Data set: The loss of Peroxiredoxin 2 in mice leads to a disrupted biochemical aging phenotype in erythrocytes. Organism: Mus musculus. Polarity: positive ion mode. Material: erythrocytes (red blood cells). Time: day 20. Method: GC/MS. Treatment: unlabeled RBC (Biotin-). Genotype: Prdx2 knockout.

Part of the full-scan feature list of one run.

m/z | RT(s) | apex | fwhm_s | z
145.3 | 414 | 7.9e4 | 2 | -
96.2 | 414 | 6.6e4 | 1 | -
217.3 | 414 | 3.1e5 | 1 | -
216.2 | 414 | 3.1e5 | 1 | -
116.1 | 414 | 3.0e5 | 1 | -
133.1 | 414 | 2.8e5 | 2 | -
189.1 | 414 | 2.0e5 | 1 | -
132.1 | 414 | 1.9e5 | 1 | -
306.2 | 414 | 1.6e5 | 1 | -
76.1 | 414 | 1.5e5 | 2 | -
103.1 | 414 | 1.3e5 | 1 | -
187.3 | 414 | 1.3e5 | 1 | -
215.5 | 414 | 1.3e5 | 2 | -
131.2 | 414 | 1.2e5 | 3 | -
130.6 | 414 | 1.1e5 | 2 | -
86.1 | 414 | 9.6e4 | 2 | -
214.3 | 414 | 6.6e4 | 1 | -
172.1 | 414 | 6.6e4 | 1 | -
59.1 | 415 | 2.9e5 | 2 | 1
58.1 | 415 | 2.0e5 | 2 | -
114.1 | 415 | 1.9e5 | 2 | -
71.3 | 415 | 1.6e5 | 1 | -
115.1 | 415 | 1.5e5 | 2 | -
117.0 | 415 | 1.3e5 | 2 | -
99.2 | 415 | 1.2e5 | 1 | -
209.1 | 415 | 1.0e5 | 3 | -
57.1 | 415 | 7.5e4 | 2 | -
129.6 | 415 | 7.3e4 | 2 | -
88.0 | 415 | 7.3e4 | 1 | -
55.1 | 415 | 7.2e4 | 2 | -
66.1 | 415 | 6.8e4 | 3 | -
239.4 | 415 | 2.2e5 | 1 | -
238.7 | 415 | 1.6e5 | 1 | -
98.1 | 415 | 1.4e5 | 1 | -
182.3 | 415 | 1.3e5 | 2 | -
258.3 | 415 | 1.3e5 | 1 | -
181.2 | 415 | 1.1e5 | 1 | -
70.1 | 415 | 9.5e4 | 2 | -
167.2 | 415 | 9.4e4 | 1 | -
244.2 | 415 | 9.1e4 | 1 | 1
85.1 | 415 | 8.5e4 | 1 | -
213.0 | 415 | 7.9e4 | 1 | -
89.2 | 415 | 7.2e4 | 1 | -
254.9 | 415 | 2.3e5 | 2 | -
68.1 | 415 | 7.3e4 | 1 | -
117.2 | 416 | 7.2e4 | 2 | -
120.0 | 416 | 7.1e4 | 3 | -
215.5 | 417 | 7.9e4 | 1 | 1
221.2 | 417 | 1.7e5 | 1 | -
147.5 | 418 | 1.9e5 | 2 | -
148.5 | 418 | 8.5e4 | 2 | -
206.5 | 419 | 1.4e5 | 2 | -
191.1 | 420 | 1.0e5 | 4 | -
146.6 | 420 | 1.7e5 | 3 | -
299.1 | 421 | 9.9e4 | 1 | -
59.1 | 422 | 1.1e5 | 1 | -
130.3 | 422 | 7.7e4 | 2 | -
98.1 | 422 | 1.6e5 | 1 | -
172.3 | 422 | 1.6e5 | 1 | 1
58.1 | 422 | 1.6e5 | 2 | -
117.1 | 422 | 1.1e5 | 2 | -
125.7 | 422 | 1.0e5 | 1 | -
100.1 | 422 | 8.9e4 | 1 | -
126.2 | 422 | 8.7e4 | 2 | -
77.4 | 422 | 6.9e4 | 2 | -
115.1 | 422 | 1.3e5 | 2 | -
131.2 | 422 | 7.1e4 | 2 | -
68.7 | 424 | 8.6e4 | 3 | -
69.1 | 424 | 1.5e5 | 4 | -
97.0 | 424 | 6.6e4 | 2 | -
99.1 | 425 | 1.2e5 | 1 | -
155.1 | 425 | 6.9e4 | 1 | -
56.1 | 425 | 1.6e5 | 2 | -
112.1 | 426 | 3.0e5 | 1 | -
96.1 | 426 | 1.3e5 | 3 | -
120.0 | 426 | 6.8e4 | 2 | -
111.0 | 426 | 8.1e4 | 1 | -
149.2 | 426 | 8.8e4 | 3 | -
202.2 | 426 | 8.2e4 | 1 | -
291.2 | 426 | 2.9e5 | 1 | -
292.2 | 426 | 2.2e5 | 1 | 1
57.1 | 426 | 2.0e5 | 1 | -
101.1 | 426 | 1.8e5 | 1 | -
131.1 | 426 | 1.5e5 | 1 | -
128.2 | 426 | 1.2e5 | 2 | -
148.2 | 426 | 1.2e5 | 5 | -
133.1 | 426 | 1.1e5 | 1 | -
203.3 | 426 | 9.9e4 | 1 | -
58.2 | 426 | 9.1e4 | 1 | -
129.0 | 426 | 7.7e4 | 2 | -
86.1 | 426 | 6.5e4 | 3 | -
217.6 | 427 | 1.7e5 | 2 | -
100.2 | 427 | 1.5e5 | 2 | -
132.1 | 427 | 1.1e5 | 2 | -
130.2 | 427 | 9.2e4 | 2 | -
146.0 | 427 | 8.7e4 | 3 | -
59.1 | 427 | 7.5e4 | 1 | -
116.1 | 427 | 7.1e4 | 2 | -
66.1 | 427 | 6.8e4 | 4 | -
146.3 | 427 | 1.1e5 | 2 | -
